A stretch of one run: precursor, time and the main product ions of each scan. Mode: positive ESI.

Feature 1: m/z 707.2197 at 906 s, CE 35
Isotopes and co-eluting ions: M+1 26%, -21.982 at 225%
         m/z     相対強度 [%]
-------------------------
     365.217          100

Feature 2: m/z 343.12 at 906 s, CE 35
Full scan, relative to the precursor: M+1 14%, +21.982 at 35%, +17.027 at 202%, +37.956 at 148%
         m/z     相対強度 [%]
-------------------------
     144.862            2
     162.809           13
     270.915            3
     306.164            2
     307.088            3
     324.837          100
     327.171           15
     337.153            4

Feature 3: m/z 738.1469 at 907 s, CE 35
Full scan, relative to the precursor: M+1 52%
         m/z     相対強度 [%]
-------------------------
     277.141            8
     319.056            2
     379.215            2
     396.087           10
     397.029            8
     437.798            3
     456.191          100
     516.488            3
     566.797            3
     587.654            6
     619.008            3
     678.951           10
     714.320            6
     719.876           15

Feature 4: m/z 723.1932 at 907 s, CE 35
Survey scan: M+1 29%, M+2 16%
         m/z     相対強度 [%]
-------------------------
     382.228           62
     468.556           19
     483.485           57
     486.573           19
     504.611          100
     524.228           95
     627.269           60
     707.119           63

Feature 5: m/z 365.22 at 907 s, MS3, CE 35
         m/z     相対強度 [%]
-------------------------
     185.163            6
     203.141            7
     245.026            4
     305.148          100
     317.110            3
     347.134           82

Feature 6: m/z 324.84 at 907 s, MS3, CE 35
         m/z     相対強度 [%]
-------------------------
     163.150          100
     195.126           15

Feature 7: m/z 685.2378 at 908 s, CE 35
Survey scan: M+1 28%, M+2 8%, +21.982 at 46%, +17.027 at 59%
         m/z     相対強度 [%]
-------------------------
     271.303           20
     325.091          100
     342.912           85
     486.480           32
     494.040           37
     505.332           24
     666.725           98

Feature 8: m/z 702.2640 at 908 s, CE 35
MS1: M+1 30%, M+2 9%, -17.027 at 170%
         m/z     相対強度 [%]
-------------------------
     667.314           29
     685.250          100

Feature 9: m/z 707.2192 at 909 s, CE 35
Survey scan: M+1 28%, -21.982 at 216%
         m/z     相対強度 [%]
-------------------------
     365.240          100

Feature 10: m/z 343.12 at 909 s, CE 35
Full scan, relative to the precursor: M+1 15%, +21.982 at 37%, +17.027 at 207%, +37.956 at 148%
         m/z     相対強度 [%]
-------------------------
     162.874           15
     306.711            6
     324.928          100
     327.270            6

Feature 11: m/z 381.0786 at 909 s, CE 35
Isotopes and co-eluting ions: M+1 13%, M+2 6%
         m/z     相対強度 [%]
-------------------------
     147.913            4
     200.852           10
     214.818           11
     220.271           26
     261.784           15
     307.732            4
     309.825           19
     312.133            6
     319.828            6
     326.022            5
     337.687            9
     340.091            8
     370.384           11
     373.200          100

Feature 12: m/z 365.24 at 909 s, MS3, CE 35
         m/z     相対強度 [%]
-------------------------
     202.989           20
     245.189            5
     305.198           73
     335.352            3
     347.208          100

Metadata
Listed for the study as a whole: food metagenome, blank sample
Instrument: LTQ-FT (Thermo Fisher Scientific)
Run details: organism: food metagenome; food: Yogurt
Dataset: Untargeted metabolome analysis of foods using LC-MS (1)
